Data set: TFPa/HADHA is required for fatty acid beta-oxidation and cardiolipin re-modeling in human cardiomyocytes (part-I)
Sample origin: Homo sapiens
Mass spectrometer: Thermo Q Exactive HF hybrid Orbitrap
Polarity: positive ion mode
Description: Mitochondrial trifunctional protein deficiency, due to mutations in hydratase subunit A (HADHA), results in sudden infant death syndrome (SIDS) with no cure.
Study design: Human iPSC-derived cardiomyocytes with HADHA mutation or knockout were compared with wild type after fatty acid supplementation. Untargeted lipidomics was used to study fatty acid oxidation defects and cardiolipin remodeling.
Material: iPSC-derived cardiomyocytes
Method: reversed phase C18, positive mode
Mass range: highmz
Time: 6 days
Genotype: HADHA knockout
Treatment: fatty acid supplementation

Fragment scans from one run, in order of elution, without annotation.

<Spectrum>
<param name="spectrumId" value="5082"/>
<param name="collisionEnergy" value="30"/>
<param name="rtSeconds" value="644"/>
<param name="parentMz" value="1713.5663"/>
<mass_to_charge>79.163 81.070 83.086 95.086 121.101 223.910 304.224 551.506 552.504 553.510 577.519 578.521 579.521 580.525 603.528 604.537 605.538 607.562 713.743 968.517 1359.398</mass_to_charge>
<intensity>74 126 125 139 74 64 365 77 265 143 577 999 786 274 105 295 271 88 79 71 77</intensity>
</Spectrum>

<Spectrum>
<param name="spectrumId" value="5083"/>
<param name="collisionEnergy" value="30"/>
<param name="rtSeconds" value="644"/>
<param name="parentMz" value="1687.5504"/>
<mass_to_charge>73.548 81.070 83.085 95.085 97.652 113.081 177.472 178.802 276.757 304.221 307.404 333.665 352.846 405.520 551.496 552.506 553.512 577.518 578.517 579.525 580.533 710.801 742.968</mass_to_charge>
<intensity>135 171 187 143 133 130 166 160 153 537 158 133 155 143 280 552 215 554 999 790 268 201 140</intensity>
</Spectrum>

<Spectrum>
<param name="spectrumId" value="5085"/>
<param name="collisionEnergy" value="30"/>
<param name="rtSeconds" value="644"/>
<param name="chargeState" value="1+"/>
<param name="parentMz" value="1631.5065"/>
<mass_to_charge>70.731 203.287 203.730 210.324 242.127 288.700 304.205 477.348 551.499 552.506</mass_to_charge>
<intensity>192 207 181 259 184 202 999 194 351 263</intensity>
</Spectrum>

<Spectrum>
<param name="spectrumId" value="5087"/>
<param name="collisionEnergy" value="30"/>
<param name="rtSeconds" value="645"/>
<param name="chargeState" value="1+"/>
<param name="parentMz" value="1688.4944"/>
<mass_to_charge>71.086 81.070 83.085 85.101 95.078 95.086 95.190 97.101 109.101 304.198 551.502 573.489 574.488 577.520 578.519 599.500 600.505 829.725 830.726 855.741 856.744 881.756 882.759</mass_to_charge>
<intensity>47 45 41 34 37 72 26 28 46 35 57 47 40 99 48 135 58 117 105 999 992 325 327</intensity>
</Spectrum>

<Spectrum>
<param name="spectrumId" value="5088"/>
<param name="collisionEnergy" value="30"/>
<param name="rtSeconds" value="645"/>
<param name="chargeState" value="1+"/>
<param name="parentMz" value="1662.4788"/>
<mass_to_charge>71.086 74.371 81.070 85.101 95.079 95.086 95.196 141.112 304.205 370.503 477.743 487.141 551.508 573.483 577.516 599.496 621.991 829.725 830.728 855.742 856.743</mass_to_charge>
<intensity>25 28 31 26 26 40 29 23 169 24 26 26 45 100 44 96 25 505 501 927 999</intensity>
</Spectrum>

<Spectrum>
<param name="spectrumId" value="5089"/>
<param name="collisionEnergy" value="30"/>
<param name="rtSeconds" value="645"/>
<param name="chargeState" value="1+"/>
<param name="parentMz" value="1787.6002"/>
<mass_to_charge>70.160 72.289 81.070 83.086 95.086 97.101 97.867 109.101 121.101 135.117 179.738 191.264 214.344 265.253 319.523 577.520 578.523 603.535 604.538 605.548 629.547 630.556 710.850 720.856 751.405</mass_to_charge>
<intensity>36 47 228 87 249 98 48 58 93 76 46 39 46 90 51 182 65 999 524 70 92 70 54 41 47</intensity>
</Spectrum>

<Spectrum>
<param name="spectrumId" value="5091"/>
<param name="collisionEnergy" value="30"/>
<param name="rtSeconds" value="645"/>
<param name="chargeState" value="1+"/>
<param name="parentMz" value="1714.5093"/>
<mass_to_charge>71.086 81.070 83.085 85.101 95.078 95.086 95.189 97.101 97.969 98.080 109.101 121.101 551.501 573.484 577.519 578.523 599.500 600.504 603.536 625.518 626.524 829.727 855.741 856.744 881.756 882.759 907.774 908.775</mass_to_charge>
<intensity>33 50 42 27 22 66 21 32 32 35 38 22 29 27 96 54 113 64 31 41 22 25 632 622 937 999 76 76</intensity>
</Spectrum>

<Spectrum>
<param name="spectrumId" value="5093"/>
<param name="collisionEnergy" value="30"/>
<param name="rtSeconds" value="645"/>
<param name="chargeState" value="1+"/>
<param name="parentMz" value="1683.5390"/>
<mass_to_charge>71.086 81.070 83.086 85.101 95.085 97.101 100.401 109.101 121.102 123.117 135.117 239.238 265.254 304.195 551.503 552.509 577.518 578.520 579.524 603.535 604.534 713.967</mass_to_charge>
<intensity>113 108 141 78 158 73 21 103 29 37 43 39 37 103 615 296 999 442 21 42 44 23</intensity>
</Spectrum>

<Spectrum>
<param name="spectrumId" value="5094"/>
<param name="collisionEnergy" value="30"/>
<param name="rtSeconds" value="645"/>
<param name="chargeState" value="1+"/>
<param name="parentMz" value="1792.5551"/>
<mass_to_charge>81.070 83.086 95.086 97.101 100.860 100.972 304.221 603.535 604.536 625.513 626.520 881.757 882.762 907.772 908.775 933.789 934.794</mass_to_charge>
<intensity>60 22 93 32 21 24 61 82 25 140 66 123 144 999 947 279 289</intensity>
</Spectrum>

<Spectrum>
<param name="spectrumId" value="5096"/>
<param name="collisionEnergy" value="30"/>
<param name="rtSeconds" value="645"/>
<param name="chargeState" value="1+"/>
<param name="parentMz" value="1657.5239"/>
<mass_to_charge>75.842 81.901 103.430 157.757 208.560 213.827 288.216 304.214 551.498 552.512 577.518 713.705</mass_to_charge>
<intensity>141 152 153 146 154 152 153 999 647 201 280 198</intensity>
</Spectrum>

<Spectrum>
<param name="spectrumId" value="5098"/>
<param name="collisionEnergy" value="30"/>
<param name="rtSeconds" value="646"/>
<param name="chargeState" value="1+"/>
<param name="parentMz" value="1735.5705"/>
<mass_to_charge>71.086 81.070 83.086 85.101 93.070 95.086 97.101 107.086 109.101 111.117 121.101 123.117 135.117 149.133 239.236 247.243 265.253 551.502 552.508 575.502 576.505 577.519 578.523 579.532 601.519 603.535 604.538 605.548</mass_to_charge>
<intensity>112 238 189 114 61 349 164 52 184 51 106 71 109 46 60 47 109 124 51 90 50 999 512 75 46 693 365 49</intensity>
</Spectrum>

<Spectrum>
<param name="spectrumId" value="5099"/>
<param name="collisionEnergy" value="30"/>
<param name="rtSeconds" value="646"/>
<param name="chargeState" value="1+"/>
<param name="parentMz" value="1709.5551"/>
<mass_to_charge>71.086 79.054 81.070 83.085 85.101 95.086 97.101 109.101 111.117 121.101 123.117 135.117 239.238 265.253 304.198 313.273 551.502 552.507 575.505 576.507 577.519 578.522 579.531 580.538 603.534 604.538 605.552</mass_to_charge>
<intensity>106 27 177 139 98 228 91 119 26 67 44 55 27 70 72 40 336 130 77 48 999 526 70 51 315 161 21</intensity>
</Spectrum>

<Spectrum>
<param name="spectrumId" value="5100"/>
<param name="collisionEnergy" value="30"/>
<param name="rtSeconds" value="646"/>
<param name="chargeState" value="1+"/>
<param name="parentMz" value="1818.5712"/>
<mass_to_charge>72.910 81.070 83.085 96.343 110.976 113.988 121.101 122.645 132.751 149.779 254.958 304.204 491.194 529.210 603.528 625.519 626.511 907.774 908.780 933.790 934.616 934.792 1382.865</mass_to_charge>
<intensity>38 63 61 43 40 38 42 43 46 41 48 199 40 45 75 66 51 629 761 999 58 986 56</intensity>
</Spectrum>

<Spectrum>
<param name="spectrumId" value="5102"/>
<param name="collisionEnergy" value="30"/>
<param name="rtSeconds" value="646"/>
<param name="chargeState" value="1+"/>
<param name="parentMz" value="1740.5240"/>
<mass_to_charge>71.086 81.070 83.085 95.085 97.101 97.969 98.080 109.101 121.101 135.117 304.198 577.517 578.527 599.502 600.502 603.537 604.538 625.517 626.518 855.741 856.745 881.756 882.760 907.772 908.775</mass_to_charge>
<intensity>27 46 39 67 24 36 35 44 21 25 29 89 41 102 46 62 36 89 56 179 159 992 999 355 377</intensity>
</Spectrum>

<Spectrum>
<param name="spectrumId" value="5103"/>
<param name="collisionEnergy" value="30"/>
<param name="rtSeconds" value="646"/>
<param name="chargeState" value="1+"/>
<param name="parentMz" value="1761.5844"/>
<mass_to_charge>71.086 79.054 81.070 83.086 85.101 93.070 95.086 97.101 107.085 109.101 121.101 123.117 135.117 265.252 304.225 575.503 577.519 578.522 579.533 580.530 601.521 602.520 603.535 604.537 605.551 606.553 629.550 630.552</mass_to_charge>
<intensity>73 50 238 162 83 32 251 100 24 126 105 67 65 105 70 85 539 266 64 22 100 70 999 516 123 73 61 29</intensity>
</Spectrum>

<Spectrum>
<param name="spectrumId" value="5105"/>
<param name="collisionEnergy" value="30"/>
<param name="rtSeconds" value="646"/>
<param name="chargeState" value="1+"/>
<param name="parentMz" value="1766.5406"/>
<mass_to_charge>81.070 83.085 95.086 97.101 97.969 98.080 100.859 100.971 109.101 121.101 135.117 265.255 304.210 577.521 578.526 599.501 600.505 603.533 604.540 625.517 626.518 856.747 881.756 882.759 907.772 908.775 933.781 934.794</mass_to_charge>
<intensity>76 51 80 29 26 28 34 34 49 35 21 21 27 43 23 63 21 62 39 108 50 21 719 677 956 999 66 69</intensity>
</Spectrum>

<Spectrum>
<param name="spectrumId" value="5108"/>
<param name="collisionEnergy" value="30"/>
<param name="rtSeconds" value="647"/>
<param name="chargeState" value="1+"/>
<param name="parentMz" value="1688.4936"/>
<mass_to_charge>86.474 95.085 166.267 264.387 297.637 304.209 407.475 483.294 577.518 599.500 600.479 713.754 829.714 830.718 855.742 856.745 881.751 882.757 1385.985</mass_to_charge>
<intensity>43 38 41 47 36 262 35 36 62 52 39 42 74 80 999 964 303 306 42</intensity>
</Spectrum>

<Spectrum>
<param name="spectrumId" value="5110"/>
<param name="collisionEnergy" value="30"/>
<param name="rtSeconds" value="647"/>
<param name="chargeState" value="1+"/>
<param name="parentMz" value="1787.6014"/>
<mass_to_charge>79.054 81.070 83.085 93.070 95.085 97.101 107.086 109.101 121.101 123.117 135.117 149.132 247.242 265.252 304.230 320.708 490.453 577.517 601.515 602.521 603.534 604.539 605.547 606.554 629.554 630.550 710.825 977.959</mass_to_charge>
<intensity>77 356 222 126 424 164 41 292 159 61 70 51 56 69 76 38 42 188 252 155 999 454 207 125 126 78 46 46</intensity>
</Spectrum>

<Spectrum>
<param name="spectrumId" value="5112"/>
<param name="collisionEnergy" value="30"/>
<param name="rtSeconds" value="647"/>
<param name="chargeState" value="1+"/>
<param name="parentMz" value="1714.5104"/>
<mass_to_charge>81.070 83.085 85.101 95.085 98.081 304.207 573.487 577.515 578.518 599.499 600.499 625.514 855.741 856.744 881.757 882.759 882.959 907.763 908.770</mass_to_charge>
<intensity>22 28 23 34 25 75 28 68 24 115 63 28 550 513 975 999 21 91 96</intensity>
</Spectrum>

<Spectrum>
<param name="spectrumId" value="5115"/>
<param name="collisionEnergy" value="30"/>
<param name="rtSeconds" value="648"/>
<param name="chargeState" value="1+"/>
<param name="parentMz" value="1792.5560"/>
<mass_to_charge>81.070 95.085 100.859 109.101 304.227 603.528 623.496 625.515 626.516 881.758 882.755 907.773 908.776 933.787 934.790</mass_to_charge>
<intensity>64 62 33 39 37 31 34 74 43 125 128 999 949 243 275</intensity>
</Spectrum>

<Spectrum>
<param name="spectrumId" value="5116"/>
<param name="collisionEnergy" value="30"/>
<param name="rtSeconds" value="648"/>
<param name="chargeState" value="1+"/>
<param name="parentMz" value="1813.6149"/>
<mass_to_charge>73.485 80.275 81.070 83.085 95.086 113.764 176.635 208.744 239.865 270.935 304.001 304.218 601.519 603.531 604.538 629.548 630.551 710.737 796.567 1017.668</mass_to_charge>
<intensity>176 196 240 192 348 195 200 191 193 198 187 849 273 897 323 999 292 215 198 253</intensity>
</Spectrum>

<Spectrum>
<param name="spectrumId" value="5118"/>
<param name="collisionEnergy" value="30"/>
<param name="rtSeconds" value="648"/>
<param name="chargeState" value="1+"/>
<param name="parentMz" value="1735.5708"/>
<mass_to_charge>74.520 76.876 81.070 83.085 93.198 95.085 109.101 219.210 249.972 263.237 304.211 313.529 360.081 366.983 551.506 575.500 576.505 577.517 578.518 579.533 580.533 601.518 603.534 604.537 605.551 606.557 710.887</mass_to_charge>
<intensity>85 87 416 331 84 370 177 91 87 112 537 90 100 103 93 364 166 999 538 535 177 116 881 652 145 100 106</intensity>
</Spectrum>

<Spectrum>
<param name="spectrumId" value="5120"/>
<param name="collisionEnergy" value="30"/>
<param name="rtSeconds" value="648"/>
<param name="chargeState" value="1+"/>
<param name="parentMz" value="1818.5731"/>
<mass_to_charge>81.070 83.086 89.276 95.085 98.211 108.575 121.101 134.752 140.829 178.243 304.222 414.880 498.435 625.510 629.550 651.529 652.525 751.156 782.213 785.512 805.776 907.771 908.773 933.787 934.793 959.790 960.811 1367.074</mass_to_charge>
<intensity>112 37 27 118 32 26 45 27 27 29 164 32 32 46 37 60 30 33 37 29 34 851 665 999 988 141 52 33</intensity>
</Spectrum>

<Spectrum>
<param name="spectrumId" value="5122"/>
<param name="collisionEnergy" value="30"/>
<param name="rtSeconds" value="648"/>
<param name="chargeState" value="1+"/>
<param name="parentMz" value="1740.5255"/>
<mass_to_charge>71.086 81.070 83.085 95.086 97.969 109.101 304.205 577.520 597.484 598.489 599.504 600.503 603.535 604.536 625.517 626.512 855.743 856.749 881.756 882.560 882.758 907.771 908.777</mass_to_charge>
<intensity>23 61 30 95 23 64 87 32 52 20 54 22 59 30 82 29 167 136 999 20 892 333 390</intensity>
</Spectrum>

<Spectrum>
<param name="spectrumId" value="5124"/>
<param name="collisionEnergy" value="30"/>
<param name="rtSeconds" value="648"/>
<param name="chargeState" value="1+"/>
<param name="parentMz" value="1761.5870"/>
<mass_to_charge>81.070 83.086 95.086 97.101 107.086 109.102 123.117 140.593 279.587 304.218 371.779 575.505 576.501 577.517 578.527 579.535 580.540 593.304 601.517 602.528 603.532 604.534 605.550 606.547 629.545 805.875 1280.728 1717.346</mass_to_charge>
<intensity>467 300 448 133 74 163 101 71 81 329 73 328 89 379 141 146 97 85 465 125 999 452 472 135 140 88 97 85</intensity>
</Spectrum>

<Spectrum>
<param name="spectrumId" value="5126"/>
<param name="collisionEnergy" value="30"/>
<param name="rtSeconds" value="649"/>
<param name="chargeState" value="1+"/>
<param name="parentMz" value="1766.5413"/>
<mass_to_charge>81.070 83.086 95.085 97.969 100.859 100.971 109.101 304.221 599.499 601.517 603.529 623.499 625.507 626.511 627.531 881.756 882.758 907.772 908.775 933.781 934.797</mass_to_charge>
<intensity>68 22 42 23 26 24 23 62 20 22 45 25 88 24 21 736 659 999 990 73 91</intensity>
</Spectrum>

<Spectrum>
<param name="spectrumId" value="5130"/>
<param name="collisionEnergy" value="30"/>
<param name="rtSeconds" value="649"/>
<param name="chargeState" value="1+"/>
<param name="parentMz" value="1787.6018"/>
<mass_to_charge>72.479 81.070 93.070 95.085 109.101 119.816 119.878 121.101 164.863 187.652 304.209 341.414 601.518 602.523 603.531 604.535 605.553 713.824 757.862 810.286 973.580 1416.619</mass_to_charge>
<intensity>124 204 172 306 155 140 141 154 136 160 962 148 677 165 999 551 537 149 148 147 151 193</intensity>
</Spectrum>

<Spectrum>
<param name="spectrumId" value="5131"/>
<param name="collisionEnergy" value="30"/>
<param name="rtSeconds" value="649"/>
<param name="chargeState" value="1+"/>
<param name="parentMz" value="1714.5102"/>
<mass_to_charge>78.281 121.071 207.715 236.569 304.227 363.499 455.172 631.956 713.908 855.733 856.744 881.762 882.761 907.770 908.767 1028.835</mass_to_charge>
<intensity>89 76 78 85 397 85 101 99 169 522 657 860 999 352 398 98</intensity>
</Spectrum>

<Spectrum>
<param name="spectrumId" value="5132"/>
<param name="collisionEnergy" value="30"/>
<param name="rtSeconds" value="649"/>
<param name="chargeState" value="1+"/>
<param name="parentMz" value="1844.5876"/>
<mass_to_charge>76.518 96.605 98.887 304.215 710.788 907.765 908.769 933.792 934.795 959.799 960.811 1145.652 1268.737 1514.160 1824.631</mass_to_charge>
<intensity>82 85 82 394 120 366 376 946 999 758 603 92 103 95 101</intensity>
</Spectrum>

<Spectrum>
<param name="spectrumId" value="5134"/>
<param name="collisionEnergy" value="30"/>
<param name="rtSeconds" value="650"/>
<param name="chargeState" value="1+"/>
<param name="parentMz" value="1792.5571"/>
<mass_to_charge>81.070 95.085 100.860 304.205 603.526 623.503 625.520 881.758 882.762 907.772 908.775 933.787 934.793 960.805</mass_to_charge>
<intensity>61 22 25 72 42 26 52 181 168 999 958 272 377 24</intensity>
</Spectrum>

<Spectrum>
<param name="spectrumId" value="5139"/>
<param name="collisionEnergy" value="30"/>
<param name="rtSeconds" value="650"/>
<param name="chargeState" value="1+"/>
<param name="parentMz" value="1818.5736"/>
<mass_to_charge>76.932 79.341 81.070 95.085 102.642 103.861 116.652 202.057 304.229 306.098 361.114 396.739 856.159 881.767 907.771 908.776 933.790 934.792 959.807 960.800 1308.969</mass_to_charge>
<intensity>36 33 53 76 30 50 39 33 172 36 36 43 40 54 765 699 999 963 80 159 37</intensity>
</Spectrum>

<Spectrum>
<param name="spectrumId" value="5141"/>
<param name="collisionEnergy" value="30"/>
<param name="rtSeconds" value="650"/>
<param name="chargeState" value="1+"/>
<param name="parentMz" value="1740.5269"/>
<mass_to_charge>257.350 304.224 368.009 599.500 855.733 856.745 881.758 882.756 907.769 908.771 928.108 934.786 1053.768 1159.997</mass_to_charge>
<intensity>99 465 114 124 486 157 700 854 999 919 126 113 111 119</intensity>
</Spectrum>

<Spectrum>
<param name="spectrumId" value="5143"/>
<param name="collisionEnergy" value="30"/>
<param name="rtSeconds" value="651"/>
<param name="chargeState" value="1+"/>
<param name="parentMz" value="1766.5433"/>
<mass_to_charge>81.070 94.840 96.405 98.415 109.100 135.831 304.199 349.512 881.757 882.761 907.776 908.774 933.785 934.790 1377.797</mass_to_charge>
<intensity>76 70 66 76 59 61 207 79 498 569 850 999 487 639 79</intensity>
</Spectrum>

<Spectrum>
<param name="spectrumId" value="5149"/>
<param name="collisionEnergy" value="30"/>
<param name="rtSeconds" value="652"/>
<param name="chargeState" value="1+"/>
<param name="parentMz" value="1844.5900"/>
<mass_to_charge>81.070 83.085 86.753 93.070 95.085 103.751 191.811 304.223 651.524 779.066 907.763 908.768 933.605 933.789 934.793 959.811 960.799</mass_to_charge>
<intensity>50 39 28 41 70 37 33 92 40 34 181 121 40 971 999 221 200</intensity>
</Spectrum>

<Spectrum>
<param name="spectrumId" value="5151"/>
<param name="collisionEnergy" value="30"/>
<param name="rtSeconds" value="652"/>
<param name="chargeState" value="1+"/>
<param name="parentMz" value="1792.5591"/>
<mass_to_charge>77.558 85.249 91.554 93.171 93.761 94.130 99.013 119.046 126.616 179.338 224.104 276.461 304.190 304.232 380.226 629.539 713.824 881.754 882.753 907.774 908.777 933.788 934.794 959.800</mass_to_charge>
<intensity>56 58 55 54 59 65 55 65 59 58 58 60 246 114 60 60 83 414 316 996 999 859 911 69</intensity>
</Spectrum>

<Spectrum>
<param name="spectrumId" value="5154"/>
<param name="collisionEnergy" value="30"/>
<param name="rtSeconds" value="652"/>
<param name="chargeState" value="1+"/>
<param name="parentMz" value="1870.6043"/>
<mass_to_charge>74.006 75.916 83.169 105.277 220.580 291.155 304.193 678.550 710.810 933.792 934.791 959.803 960.806</mass_to_charge>
<intensity>45 45 53 49 48 45 125 53 69 849 636 949 999</intensity>
</Spectrum>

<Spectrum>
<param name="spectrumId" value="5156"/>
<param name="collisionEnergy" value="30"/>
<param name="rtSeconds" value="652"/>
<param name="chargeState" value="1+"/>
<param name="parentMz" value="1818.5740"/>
<mass_to_charge>95.086 98.935 110.191 114.542 304.201 651.532 882.745 907.773 908.774 933.787 934.790 959.796 960.802</mass_to_charge>
<intensity>56 31 31 32 188 71 45 900 722 999 880 151 175</intensity>
</Spectrum>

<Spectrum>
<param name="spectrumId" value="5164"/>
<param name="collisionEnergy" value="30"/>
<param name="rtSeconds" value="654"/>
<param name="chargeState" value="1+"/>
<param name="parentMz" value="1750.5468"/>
<mass_to_charge>90.302 92.911 108.013 164.693 217.402 304.219 447.299 713.732 839.741 840.748 865.761 866.765 907.770 908.765 933.788 934.789 959.798 960.799</mass_to_charge>
<intensity>63 64 69 69 71 420 70 106 297 309 104 94 245 276 962 999 328 353</intensity>
</Spectrum>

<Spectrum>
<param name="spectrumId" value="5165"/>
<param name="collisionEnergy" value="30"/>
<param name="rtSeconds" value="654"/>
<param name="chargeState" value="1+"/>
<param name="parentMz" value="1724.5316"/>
<mass_to_charge>84.484 235.242 304.212 710.768 839.744 840.754 907.764 908.774 933.781 934.780 1381.095</mass_to_charge>
<intensity>107 119 542 192 436 217 589 634 757 999 157</intensity>
</Spectrum>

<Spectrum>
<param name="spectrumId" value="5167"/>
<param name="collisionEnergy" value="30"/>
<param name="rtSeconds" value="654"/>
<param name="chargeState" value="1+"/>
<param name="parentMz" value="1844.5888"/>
<mass_to_charge>85.404 90.449 93.070 95.086 97.101 141.299 153.490 278.367 304.204 328.139 397.191 465.556 584.301 599.496 651.532 776.972 907.761 908.766 933.599 933.788 934.792 959.802 960.811 1231.938</mass_to_charge>
<intensity>33 36 39 54 47 42 36 36 184 35 37 34 39 51 67 35 179 192 58 999 874 287 281 39</intensity>
</Spectrum>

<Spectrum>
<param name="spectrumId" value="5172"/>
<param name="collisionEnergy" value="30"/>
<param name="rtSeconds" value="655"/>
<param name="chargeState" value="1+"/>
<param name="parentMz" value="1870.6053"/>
<mass_to_charge>84.622 84.996 89.878 90.456 93.070 111.947 114.570 118.383 122.110 158.644 189.729 192.856 199.516 304.218 481.451 710.725 933.786 934.788 959.798 960.806</mass_to_charge>
<intensity>79 81 78 82 79 86 107 85 91 86 88 95 95 420 88 105 744 747 999 854</intensity>
</Spectrum>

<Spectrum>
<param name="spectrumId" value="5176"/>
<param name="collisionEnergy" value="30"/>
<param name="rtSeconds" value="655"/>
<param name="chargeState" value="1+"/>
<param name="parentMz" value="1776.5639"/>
<mass_to_charge>83.331 109.101 163.755 174.243 227.065 304.188 304.229 482.578 539.061 839.741 840.745 865.757 866.763 933.777 934.784 959.807 960.811 1238.759 1559.174</mass_to_charge>
<intensity>80 115 83 78 86 153 216 121 89 186 170 330 193 410 526 768 999 92 115</intensity>
</Spectrum>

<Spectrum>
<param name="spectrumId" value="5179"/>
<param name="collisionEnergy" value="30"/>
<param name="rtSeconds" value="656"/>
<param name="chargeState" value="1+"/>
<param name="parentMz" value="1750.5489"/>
<mass_to_charge>140.113 187.330 304.209 321.941 839.752 840.740 907.767 908.758 933.785 934.794 959.797 960.801 1129.047</mass_to_charge>
<intensity>70 63 466 72 445 326 139 87 830 999 274 389 76</intensity>
</Spectrum>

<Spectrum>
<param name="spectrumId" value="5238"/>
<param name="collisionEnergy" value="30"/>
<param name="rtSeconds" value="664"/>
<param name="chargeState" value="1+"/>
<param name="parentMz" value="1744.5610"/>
<mass_to_charge>74.871 77.215 81.807 98.304 200.698 202.053 276.483 304.216 495.142 627.534 654.264 713.739 857.756 858.756 883.770 884.774 909.781 910.788 1168.785 1667.664</mass_to_charge>
<intensity>39 38 49 48 43 41 50 350 46 68 53 75 238 210 966 999 599 690 50 47</intensity>
</Spectrum>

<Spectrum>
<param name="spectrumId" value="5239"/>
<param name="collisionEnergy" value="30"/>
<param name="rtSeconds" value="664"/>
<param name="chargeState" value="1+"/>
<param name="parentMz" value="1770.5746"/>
<mass_to_charge>83.776 83.993 93.996 95.086 97.101 304.222 311.803 316.694 347.811 452.434 486.850 577.520 599.500 605.548 627.526 628.529 653.528 702.129 713.722 857.749 883.772 884.773 909.786 910.788 934.794 935.796 936.798 1637.404</mass_to_charge>
<intensity>34 37 38 46 38 195 35 40 37 51 39 48 124 61 117 60 35 35 69 53 714 675 999 929 71 207 256 41</intensity>
</Spectrum>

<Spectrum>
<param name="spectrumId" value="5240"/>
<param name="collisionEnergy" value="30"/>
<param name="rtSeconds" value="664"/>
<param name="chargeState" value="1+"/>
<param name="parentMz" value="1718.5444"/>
<mass_to_charge>71.086 81.070 95.085 98.193 160.799 304.214 573.485 579.530 601.515 617.870 627.537 857.755 858.595 858.761 883.771 884.777 1006.113 1207.198 1535.191</mass_to_charge>
<intensity>49 41 48 29 27 124 30 42 50 30 33 528 23 483 999 931 22 23 25</intensity>
</Spectrum>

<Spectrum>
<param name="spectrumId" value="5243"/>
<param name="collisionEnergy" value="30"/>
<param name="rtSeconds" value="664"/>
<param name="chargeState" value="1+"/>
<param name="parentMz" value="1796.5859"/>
<mass_to_charge>81.070 83.086 90.436 95.086 111.753 173.192 194.096 304.191 304.232 377.172 577.518 599.490 603.530 617.736 627.534 631.562 653.549 713.679 883.772 884.773 909.787 910.794 934.785 935.805 936.810 1151.023 1570.943</mass_to_charge>
<intensity>52 45 37 68 40 45 43 161 83 42 47 63 53 42 48 45 55 67 287 249 999 899 72 528 603 50 43</intensity>
</Spectrum>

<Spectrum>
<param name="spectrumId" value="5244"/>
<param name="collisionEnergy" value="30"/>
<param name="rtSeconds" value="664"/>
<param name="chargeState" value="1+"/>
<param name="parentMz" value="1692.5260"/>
<mass_to_charge>71.086 97.556 304.212 551.503 573.481 579.532 580.535 601.515 857.757 858.760</mass_to_charge>
<intensity>23 22 90 22 24 75 24 37 981 999</intensity>
</Spectrum>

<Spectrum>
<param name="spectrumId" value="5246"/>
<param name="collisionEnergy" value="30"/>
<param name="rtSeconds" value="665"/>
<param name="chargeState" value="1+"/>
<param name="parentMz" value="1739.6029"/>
<mass_to_charge>71.086 81.070 82.336 83.085 85.101 95.086 97.101 104.059 109.101 111.116 121.777 123.117 239.238 265.253 304.199 331.171 551.507 552.505 577.519 578.523 579.534 580.536 603.532 605.551 606.555 631.564 713.740 854.084</mass_to_charge>
<intensity>184 202 34 185 146 336 160 33 194 44 34 34 39 42 192 34 251 73 634 398 760 386 135 999 531 47 59 33</intensity>
</Spectrum>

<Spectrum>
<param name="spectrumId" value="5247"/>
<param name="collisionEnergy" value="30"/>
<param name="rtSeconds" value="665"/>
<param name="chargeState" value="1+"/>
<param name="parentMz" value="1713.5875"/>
<mass_to_charge>71.086 81.070 83.086 85.101 95.086 97.101 101.909 109.101 123.117 137.131 239.237 304.219 551.501 552.505 577.520 578.526 579.534 580.538 605.552 606.554 713.839</mass_to_charge>
<intensity>169 219 199 171 283 151 29 154 115 38 68 217 460 214 501 226 999 554 449 251 56</intensity>
</Spectrum>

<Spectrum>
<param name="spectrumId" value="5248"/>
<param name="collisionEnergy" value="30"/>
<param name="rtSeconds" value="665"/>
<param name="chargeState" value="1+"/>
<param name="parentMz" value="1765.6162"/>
<mass_to_charge>71.086 81.070 83.086 95.085 97.101 107.224 109.101 121.101 135.186 176.577 209.255 230.935 265.254 304.199 551.505 577.519 578.522 579.541 579.635 579.669 580.530 603.533 604.537 605.549 606.550 631.570 632.568 1097.437</mass_to_charge>
<intensity>100 285 262 406 99 48 219 54 47 50 55 54 72 250 57 635 300 414 56 47 150 381 82 999 535 317 206 67</intensity>
</Spectrum>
